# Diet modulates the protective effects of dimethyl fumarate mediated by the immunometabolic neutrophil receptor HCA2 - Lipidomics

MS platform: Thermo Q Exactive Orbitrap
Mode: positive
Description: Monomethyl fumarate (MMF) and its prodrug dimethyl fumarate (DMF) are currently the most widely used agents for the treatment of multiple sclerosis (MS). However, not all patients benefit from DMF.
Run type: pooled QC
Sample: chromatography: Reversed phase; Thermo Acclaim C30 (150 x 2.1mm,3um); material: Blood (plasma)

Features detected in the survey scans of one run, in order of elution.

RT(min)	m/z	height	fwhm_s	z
19.82	892.792	7.0e5	38	-
19.86	937.794	6.2e6	11	-
19.86	1723.469	4.8e6	22	1
19.86	571.471	3.1e6	14	1
19.86	914.778	2.1e6	19	-
19.86	621.487	1.9e6	17	-
19.86	1726.488	1.8e6	8	-
19.86	1027.771	1.5e6	17	1
19.86	682.612	1.5e6	11	-
19.86	1638.380	1.4e6	19	-
19.86	617.513	1.2e6	17	-
19.86	984.798	9.2e5	19	-
19.86	862.744	8.3e5	35	-
19.91	917.697	1.1e7	11	1
19.91	780.707	1.1e7	11	1
19.91	908.768	9.7e6	30	1
19.91	882.753	9.2e6	17	1
19.91	1749.487	9.2e6	17	1
19.91	754.690	8.0e6	14	1
19.91	938.790	7.7e6	11	1
19.91	897.865	7.1e6	14	1
19.91	1105.684	2.9e6	11	1
19.91	897.654	2.9e6	11	-
19.91	897.891	2.2e6	14	-
19.91	759.646	1.7e6	17	-
19.91	1173.672	1.6e6	11	-
19.91	888.766	1.6e6	14	1
19.91	785.660	1.5e6	14	1
19.91	913.723	1.5e6	22	1
19.91	369.350	1.0e6	25	-
19.91	887.710	9.1e5	33	-
19.91	509.455	8.1e5	22	-
19.91	481.424	7.6e5	14	-
19.95	1825.518	1.2e7	14	1
19.95	806.722	7.1e6	19	1
19.95	1773.488	4.2e6	25	1
19.95	1574.427	4.0e6	8	-
19.95	649.518	3.9e6	28	1
19.95	871.845	1.8e6	22	-
19.95	537.487	1.4e6	14	-
19.95	811.676	1.3e6	19	1
19.95	1902.554	1.1e6	14	-
19.95	535.471	1.0e6	17	-
19.95	1690.408	8.8e5	14	1
19.95	664.456	4.6e5	25	-
20.00	832.737	1.0e7	19	1
20.00	647.502	8.8e6	11	1
20.00	1854.468	7.2e6	11	1
20.00	967.714	5.6e6	14	1
20.00	1880.489	5.1e6	11	1
20.00	1875.535	4.8e6	11	1
20.00	1849.521	4.5e6	14	1
20.00	988.806	4.0e6	14	1
20.00	987.811	3.0e6	11	-
20.00	1019.728	2.7e6	11	1
20.00	942.702	2.3e6	11	1
20.00	577.510	2.2e6	11	-
20.00	871.669	1.7e6	25	-
20.00	1906.507	1.4e6	19	1
20.00	1156.702	9.7e5	11	-
20.00	871.828	9.2e5	22	-
20.00	759.570	5.4e5	28	-
20.05	837.694	2.1e6	14	1
20.05	1716.424	1.2e6	11	1
20.09	1003.770	9.5e6	11	1
20.09	863.709	9.2e6	11	1
20.09	889.725	6.4e6	8	1
20.09	561.487	2.6e6	11	-
20.09	1743.447	2.1e6	8	-
20.09	1023.884	1.2e6	11	-
20.09	1794.466	9.4e5	16	-
20.09	1737.488	7.5e5	11	-
20.14	964.806	4.3e6	14	1
20.14	944.720	3.4e6	11	-
20.14	1883.505	3.3e6	17	1
20.14	1075.914	3.1e6	19	1
20.14	1878.552	2.4e6	19	1
20.14	1049.898	2.2e6	33	1
20.14	939.739	1.7e6	11	-
20.18	1730.440	1.2e7	11	1
20.18	934.784	1.1e7	19	1
20.18	1801.515	1.1e7	25	1
20.18	1828.539	1.0e7	11	-
20.18	1833.492	1.0e7	14	-
20.18	1647.443	7.3e6	11	1
20.18	995.730	3.1e6	11	-
20.18	1853.544	2.4e6	36	-
20.18	1131.701	1.4e6	8	-
20.18	663.453	1.1e6	28	-
20.23	467.409	8.1e6	14	1
20.23	803.711	3.0e6	11	-
20.28	960.800	4.8e6	19	1
20.28	867.678	2.2e6	11	-
20.32	519.440	3.3e6	8	-
20.37	914.795	5.7e6	14	-
20.37	941.813	4.6e6	11	-
20.37	971.728	4.3e6	25	1
20.37	837.732	2.7e6	14	-
20.41	1783.471	1.2e7	22	-
20.41	1829.553	9.6e6	16	1
20.41	919.712	5.0e6	25	-
20.41	893.702	4.3e6	16	1
20.41	945.715	3.7e6	16	1
20.41	1855.569	3.0e6	22	1
20.41	964.814	1.8e6	14	-
20.41	916.799	1.3e6	22	-
20.46	649.519	8.3e6	14	1
20.46	1834.500	7.5e6	27	1
20.46	1860.516	3.3e6	14	1
20.46	535.471	2.0e6	11	-
20.50	782.723	1.0e7	11	1
20.50	979.770	8.5e6	33	1
20.50	563.503	6.2e6	14	-
20.50	561.488	5.2e6	14	1
20.50	1720.460	4.0e6	16	1
20.50	1695.447	3.1e6	11	-
20.50	537.488	3.0e6	16	-
20.50	1881.582	1.4e6	16	1
20.55	936.800	1.2e7	19	1
20.55	892.745	5.7e6	11	-
20.55	839.709	5.6e6	11	-
20.55	1772.488	4.2e6	11	-
20.55	1748.483	3.6e6	11	-
20.55	1798.491	3.0e6	11	-
20.55	653.550	2.5e6	11	-
20.59	908.776	1.1e7	19	-
20.59	1077.929	1.0e7	14	1
20.59	1026.848	6.8e6	14	1
20.59	651.534	6.5e6	22	1
20.59	1051.913	6.2e6	24	1
20.59	1768.539	4.5e6	14	1
20.59	966.823	4.0e6	14	-
20.59	962.815	4.0e6	17	-
20.59	965.825	2.7e6	11	-
20.59	841.718	8.6e5	11	-
20.64	1741.516	7.9e6	16	1
20.64	1703.508	7.1e6	8	1
20.64	890.794	4.1e6	14	-
20.69	605.542	1.2e7	19	-
20.69	1632.428	9.9e6	8	1
20.69	521.456	7.1e6	16	-
20.69	831.745	7.0e6	11	-
20.69	801.693	6.4e6	19	-
20.69	856.735	3.3e6	13	-
20.73	1808.572	1.2e7	19	1
20.73	495.441	6.2e6	11	-
20.73	1834.586	4.7e6	19	-
20.77	916.809	9.7e6	10	-
20.77	875.904	5.8e6	10	-
20.77	895.719	4.8e6	13	1
20.82	1003.850	7.0e6	21	-
20.82	947.726	4.6e6	13	-
20.82	973.740	2.5e6	16	-
20.82	943.831	2.3e6	16	-
20.86	1719.530	7.4e6	21	1
20.86	1747.562	4.6e6	11	-
20.86	1028.860	2.6e6	27	-
20.91	589.519	1.2e7	14	1
20.91	563.503	1.2e7	11	1
20.91	938.817	1.1e7	21	-
20.91	1814.532	1.0e7	21	1
20.91	909.793	8.6e6	11	-
20.91	1835.594	4.8e6	16	-
20.91	1837.607	4.4e6	11	-
20.91	964.833	4.0e6	11	1
20.91	921.730	3.7e6	11	-
20.91	654.554	3.0e6	11	-
20.91	967.846	1.6e6	22	-
20.95	983.802	8.8e6	11	-
20.95	941.831	7.5e6	29	-
20.95	615.534	2.9e6	14	-
20.95	565.519	2.7e6	33	-
20.95	985.816	2.3e6	30	-
21.00	910.786	9.0e6	27	-
21.00	754.728	8.9e6	11	-
21.00	702.618	7.7e6	11	1
21.00	1004.861	7.4e6	19	1
21.00	1066.934	3.4e6	11	-
21.00	1065.933	3.1e6	14	-
21.04	1599.402	8.8e6	11	-
21.04	1812.604	3.4e6	14	-
21.04	1553.328	3.1e6	14	-
21.09	1717.518	1.2e7	16	-
21.09	885.791	1.0e7	14	-
21.09	1744.536	1.0e7	8	-
21.09	949.746	5.0e6	8	-
21.09	1818.565	4.2e6	16	-
21.13	829.726	9.2e6	16	-
21.13	1528.325	7.3e6	8	-
21.13	1079.945	6.2e6	27	1
21.13	523.471	5.9e6	14	-
21.13	932.848	4.0e6	11	-
21.13	911.804	3.2e6	22	-
21.13	966.848	2.4e6	14	-
21.13	367.336	1.7e6	46	-
21.18	1524.373	1.1e7	11	1
21.18	981.868	9.9e6	22	-
21.18	1554.336	8.2e6	14	1
21.18	960.802	4.5e6	19	-
21.18	1053.931	1.4e6	14	-
21.23	1346.177	1.2e7	11	1
21.23	259.242	7.4e6	11	-
21.23	273.257	6.1e6	11	-
21.23	591.535	5.6e6	14	-
21.23	340.796	5.4e6	11	2
21.23	341.047	5.3e6	11	-
21.23	896.776	4.6e6	14	1
21.23	676.601	2.9e6	19	-
21.23	2713.337	1.3e6	11	1
21.27	838.786	1.2e7	16	1
21.27	2040.734	9.6e6	11	1
21.27	313.288	5.4e6	11	-
21.27	921.790	3.2e6	11	1
21.32	782.760	1.2e7	8	-
21.32	537.524	1.1e7	14	1
21.32	834.791	7.5e6	17	-
21.32	808.775	6.9e6	11	1
21.32	1006.882	3.6e6	16	1
21.32	968.865	2.9e6	17	1
21.36	1577.417	1.2e7	14	-
21.36	1582.370	9.9e6	14	-
21.36	1556.352	9.1e6	19	-
21.36	886.823	8.8e6	8	-
21.36	565.555	6.6e6	11	-
21.41	678.619	7.5e6	11	-
21.41	961.819	6.0e6	14	1
21.41	305.247	5.5e6	19	-
21.41	1288.179	1.9e6	22	-
21.41	395.367	1.6e6	19	-
21.41	912.837	9.9e5	16	-
21.46	1988.785	4.9e6	8	-
21.46	1275.167	3.0e6	8	-
21.46	301.288	2.3e6	24	-
21.50	1859.722	1.1e7	11	1
21.50	369.370	1.0e7	16	1
21.50	369.327	9.9e6	14	1
21.50	1020.947	8.4e6	11	1
21.50	257.226	6.5e6	14	1
21.50	369.382	5.4e6	11	-
21.50	329.047	4.1e6	11	-
21.50	285.257	3.5e6	11	1
21.50	288.276	3.4e6	27	-
21.50	327.304	2.9e6	11	-
21.50	299.273	2.8e6	14	-
21.50	737.695	2.4e6	14	-
21.50	261.257	2.3e6	27	-
21.50	274.260	2.0e6	24	-
21.50	271.241	1.9e6	13	-
21.50	314.292	1.8e6	24	-
21.50	386.377	1.4e6	19	-
21.55	719.651	1.2e7	19	-
21.55	614.586	4.1e6	11	-
21.55	674.582	3.3e6	11	-
21.55	2618.330	3.1e6	11	-
21.59	836.806	1.2e7	11	1
21.59	944.863	9.9e6	16	1
21.59	591.571	9.8e6	19	-
21.59	1043.953	8.4e6	11	1
21.59	866.816	6.5e6	11	1
21.59	893.837	6.3e6	13	-
21.59	1994.745	5.8e6	16	1
21.59	1916.702	5.6e6	16	1
21.59	563.539	5.6e6	11	-
21.59	723.604	5.5e6	13	1
21.59	2015.811	3.5e6	13	1
21.59	1394.252	2.1e6	19	-
21.59	871.809	1.9e6	11	-
21.59	923.804	1.5e6	13	-
21.59	856.812	1.2e6	16	-
21.63	537.524	9.8e6	11	-
21.63	589.555	8.9e6	11	1
21.63	970.879	7.6e6	13	1
21.63	1979.809	7.0e6	11	1
21.63	1952.787	6.7e6	11	1
21.63	867.778	6.6e6	13	1
21.63	1372.188	5.7e6	11	1
21.63	815.745	5.5e6	11	1
21.63	893.793	4.0e6	13	1
21.63	841.761	3.5e6	11	1
21.63	744.664	2.6e6	11	-
21.63	1928.782	2.0e6	11	-
21.63	2620.343	1.8e6	13	1
21.63	381.351	1.1e6	17	-
21.63	576.506	9.3e5	25	-
21.68	685.589	1.0e7	11	1
21.68	914.853	9.7e6	11	1
21.68	1279.198	8.3e6	14	1
21.68	1309.163	7.2e6	11	1
21.68	654.619	5.6e6	11	-
21.68	607.566	5.6e6	14	1
21.68	633.581	5.0e6	11	-
21.68	1282.143	3.8e6	11	1
21.68	1297.160	3.4e6	22	-
21.68	1337.191	3.2e6	11	-
21.68	1008.896	2.7e6	16	1
21.68	919.808	2.6e6	16	-
21.68	939.859	2.1e6	13	-
21.68	659.598	2.1e6	13	-
21.68	602.522	7.9e5	17	-
21.72	695.653	1.2e7	11	1
21.72	963.835	1.1e7	14	1
21.72	940.869	3.5e6	17	1
21.72	1359.255	3.2e6	20	1
21.72	1010.909	2.4e6	17	-
21.72	1129.012	2.1e6	8	-
21.72	966.886	1.6e6	22	-
21.72	635.597	1.4e6	22	-
21.72	1046.970	1.3e6	19	-
21.72	996.892	1.2e6	19	-
21.72	1081.960	1.0e6	28	1
21.77	989.850	4.0e6	14	-
21.77	858.828	2.6e6	11	-
21.77	1942.799	1.9e6	22	-
21.77	951.833	1.4e6	11	-
21.77	925.812	1.0e6	25	-
21.77	926.818	9.8e5	19	-
21.82	946.879	8.2e6	17	1
21.82	920.863	6.7e6	17	1
21.82	1316.296	6.2e6	9	-
21.82	972.894	5.6e6	17	1
21.82	894.848	4.3e6	14	1
21.82	1968.817	3.6e6	11	-
21.82	1025.988	2.6e6	11	-
21.82	832.812	2.3e6	11	1
21.82	643.601	1.9e6	11	-
21.82	679.626	1.1e6	14	-
21.87	1346.248	1.1e7	20	1
21.87	674.671	7.7e6	11	-
21.87	287.273	6.7e6	14	-
21.87	737.695	5.2e6	11	1
21.87	651.607	5.1e6	20	1
21.87	942.885	4.2e6	26	1
21.87	592.574	3.8e6	14	-
21.87	257.226	3.6e6	14	-
21.87	869.793	3.6e6	17	-
21.87	870.795	3.2e6	8	-
21.87	921.824	2.8e6	17	1
21.87	299.273	2.0e6	8	-
21.87	899.843	1.7e6	11	1
21.87	998.910	1.6e6	23	-
21.87	386.377	1.6e6	11	-
21.91	1306.222	1.2e7	14	-
21.91	1955.807	9.7e6	14	1
21.91	838.821	8.6e6	8	1
21.91	1299.254	8.1e6	11	-
21.91	617.586	6.3e6	14	1
21.91	566.558	5.8e6	11	-
21.91	2569.403	5.4e6	8	1
21.91	895.809	4.5e6	14	1
21.91	843.777	2.8e6	11	1
21.91	947.840	8.3e5	23	-
21.96	993.937	7.2e6	11	1
21.96	1929.796	6.8e6	11	1
21.96	647.574	5.6e6	14	1
21.96	746.681	3.8e6	11	-
21.96	939.831	3.3e6	28	1
21.96	2575.368	3.0e6	11	-
21.96	1342.300	1.8e6	17	-
21.96	846.828	1.3e6	11	-
21.96	1157.042	1.3e6	19	-
21.96	968.847	1.1e6	12	-
21.96	1131.024	9.7e5	17	-
22.00	383.367	1.2e7	12	1
22.00	1905.804	6.3e6	9	1
22.00	682.646	5.3e6	20	1
22.00	1936.767	5.1e6	9	1
22.00	965.851	4.3e6	14	1
22.00	991.866	3.3e6	12	1
22.00	1910.755	3.3e6	9	-
22.00	1962.772	2.6e6	9	1
22.00	1338.204	2.5e6	12	1
22.00	1314.278	2.5e6	14	1
22.00	1290.208	2.0e6	12	-
22.00	968.901	1.9e6	20	1
22.00	687.605	1.7e6	12	-
22.00	1034.969	1.7e6	12	-
22.00	878.855	1.4e6	9	-
22.00	914.823	1.2e6	9	-
22.00	579.571	1.2e6	12	-
22.00	1986.859	8.4e5	12	-
22.00	930.886	7.6e5	12	-
22.05	1312.190	5.7e6	14	1
22.05	645.619	4.4e6	17	1
22.05	1286.177	4.3e6	12	1
22.05	1012.927	3.8e6	14	1
22.05	1912.767	3.2e6	12	-
22.05	397.383	2.7e6	12	-
22.05	656.634	1.8e6	12	-
22.05	1978.803	1.5e6	23	-
22.05	1927.768	1.4e6	9	-
22.05	904.871	1.4e6	14	1
22.05	886.861	1.3e6	9	1
22.05	1322.175	6.8e5	14	-
22.05	1296.164	6.6e5	12	-
22.05	973.856	5.1e5	12	-
22.05	1026.943	4.7e5	14	-
22.05	891.816	4.3e5	12	-
22.10	948.897	7.0e6	12	1
22.10	974.912	5.7e6	14	1
22.10	922.881	4.9e6	12	1
